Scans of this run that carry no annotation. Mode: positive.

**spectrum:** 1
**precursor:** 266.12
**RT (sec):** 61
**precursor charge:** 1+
M/Z | intensity
:-: | :-:
98.060 | 0.05
104.070 | 0.28
122.081 | 1.00
128.070 | 0.12
132.065 | 0.18
134.081 | 0.19
144.063 | 0.94
145.066 | 0.10
146.081 | 0.54
200.077 | 0.04
225.965 | 0.05

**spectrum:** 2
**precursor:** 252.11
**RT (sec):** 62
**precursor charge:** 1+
M/Z | intensity
:-: | :-:
56.050 | 0.12
104.070 | 1.00
105.074 | 0.05
122.081 | 0.10
128.070 | 0.10
134.081 | 0.14
142.047 | 0.16
146.081 | 0.29
148.077 | 0.43
148.918 | 0.05
204.103 | 0.30
205.107 | 0.06
207.992 | 0.25
233.130 | 0.13
233.971 | 0.09

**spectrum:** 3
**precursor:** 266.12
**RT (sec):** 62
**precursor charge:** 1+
M/Z | intensity
:-: | :-:
104.070 | 0.22
122.081 | 0.49
128.070 | 0.07
132.065 | 0.14
134.081 | 0.16
144.063 | 1.00
145.066 | 0.08
146.081 | 0.29
200.077 | 0.05
223.966 | 0.04
225.964 | 0.08

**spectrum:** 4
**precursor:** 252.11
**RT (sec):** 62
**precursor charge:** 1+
M/Z | intensity
:-: | :-:
56.050 | 0.08
100.076 | 0.06
104.070 | 1.00
105.074 | 0.06
122.081 | 0.12
128.070 | 0.14
131.118 | 0.14
134.081 | 0.15
142.047 | 0.29
146.081 | 0.43
148.077 | 0.39
148.918 | 0.17
167.055 | 0.05
176.974 | 0.16
198.221 | 0.05
204.104 | 0.23
207.992 | 0.48
233.130 | 0.15
233.971 | 0.16

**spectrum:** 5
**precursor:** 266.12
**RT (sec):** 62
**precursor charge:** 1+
M/Z | intensity
:-: | :-:
104.070 | 0.19
122.081 | 0.31
128.071 | 0.06
132.065 | 0.13
134.081 | 0.16
144.063 | 1.00
145.066 | 0.11
146.081 | 0.17
200.077 | 0.05
223.966 | 0.06
224.967 | 0.04
225.964 | 0.09

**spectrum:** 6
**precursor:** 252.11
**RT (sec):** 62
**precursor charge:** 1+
M/Z | intensity
:-: | :-:
79.015 | 0.06
103.057 | 0.06
104.071 | 1.00
105.074 | 0.06
122.081 | 0.27
128.070 | 0.23
131.118 | 0.16
132.044 | 0.07
132.066 | 0.08
134.081 | 0.16
142.047 | 0.76
146.081 | 0.61
148.077 | 0.33
148.918 | 0.39
176.974 | 0.36
204.104 | 0.27
207.991 | 0.96
231.138 | 0.06
233.131 | 0.11
233.972 | 0.31

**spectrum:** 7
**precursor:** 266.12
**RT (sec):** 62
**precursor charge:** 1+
M/Z | intensity
:-: | :-:
104.070 | 0.15
122.081 | 0.18
132.065 | 0.10
134.081 | 0.13
144.063 | 1.00
145.066 | 0.10
146.081 | 0.10
223.966 | 0.06
225.964 | 0.09

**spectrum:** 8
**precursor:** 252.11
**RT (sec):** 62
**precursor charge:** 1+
M/Z | intensity
:-: | :-:
56.050 | 0.08
100.076 | 0.07
104.070 | 0.60
111.893 | 0.05
112.037 | 0.08
113.951 | 0.05
122.081 | 0.08
126.042 | 0.06
128.071 | 0.09
131.118 | 0.09
132.066 | 0.09
134.081 | 0.13
142.047 | 0.57
146.081 | 0.58
148.077 | 0.24
148.919 | 0.41
164.938 | 0.05
166.929 | 0.06
167.055 | 0.10
176.974 | 0.32
178.039 | 0.06
202.990 | 0.08
203.960 | 0.07
204.104 | 0.11
207.992 | 1.00
233.970 | 0.43

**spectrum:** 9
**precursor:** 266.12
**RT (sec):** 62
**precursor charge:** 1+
M/Z | intensity
:-: | :-:
104.070 | 0.14
122.081 | 0.14
132.065 | 0.11
134.081 | 0.09
144.063 | 1.00
145.066 | 0.09
146.081 | 0.08
200.077 | 0.05
223.966 | 0.06
225.964 | 0.08

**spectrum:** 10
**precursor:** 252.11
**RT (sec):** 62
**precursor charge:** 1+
M/Z | intensity
:-: | :-:
56.050 | 0.06
79.016 | 0.10
98.059 | 0.06
104.070 | 0.59
112.037 | 0.06
122.081 | 0.12
125.952 | 0.07
128.071 | 0.09
131.118 | 0.21
132.065 | 0.06
134.081 | 0.11
142.047 | 0.69
146.081 | 0.50
148.077 | 0.10
148.918 | 0.35
158.963 | 0.07
167.055 | 0.10
176.974 | 0.42
177.977 | 0.08
178.039 | 0.10
178.975 | 0.06
202.990 | 0.07
203.961 | 0.07
204.104 | 0.05
205.804 | 0.05
207.992 | 1.00
211.988 | 0.08
233.971 | 0.33

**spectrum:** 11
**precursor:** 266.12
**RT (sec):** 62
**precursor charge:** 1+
M/Z | intensity
:-: | :-:
104.070 | 0.15
122.081 | 0.16
132.065 | 0.11
134.081 | 0.13
144.063 | 1.00
145.067 | 0.10
146.081 | 0.09
200.077 | 0.05
225.964 | 0.07

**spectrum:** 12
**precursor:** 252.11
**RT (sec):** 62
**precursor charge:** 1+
M/Z | intensity
:-: | :-:
56.050 | 0.07
77.930 | 0.04
97.958 | 0.05
100.075 | 0.06
104.070 | 0.37
112.036 | 0.05
122.081 | 0.07
125.953 | 0.06
128.071 | 0.09
131.118 | 0.05
134.081 | 0.18
142.048 | 0.75
143.050 | 0.05
146.081 | 0.53
148.077 | 0.08
148.918 | 0.40
167.056 | 0.07
176.974 | 0.54
177.978 | 0.08
178.039 | 0.05
202.006 | 0.06
202.991 | 0.09
203.960 | 0.06
204.103 | 0.06
207.992 | 1.00
211.988 | 0.07
233.971 | 0.44

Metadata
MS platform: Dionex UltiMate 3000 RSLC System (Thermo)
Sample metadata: run type: blank
Dataset: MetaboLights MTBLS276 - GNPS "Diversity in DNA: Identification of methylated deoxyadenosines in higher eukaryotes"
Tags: blank, Escherichia coli, Xenopus laevis, reference compound
Accession: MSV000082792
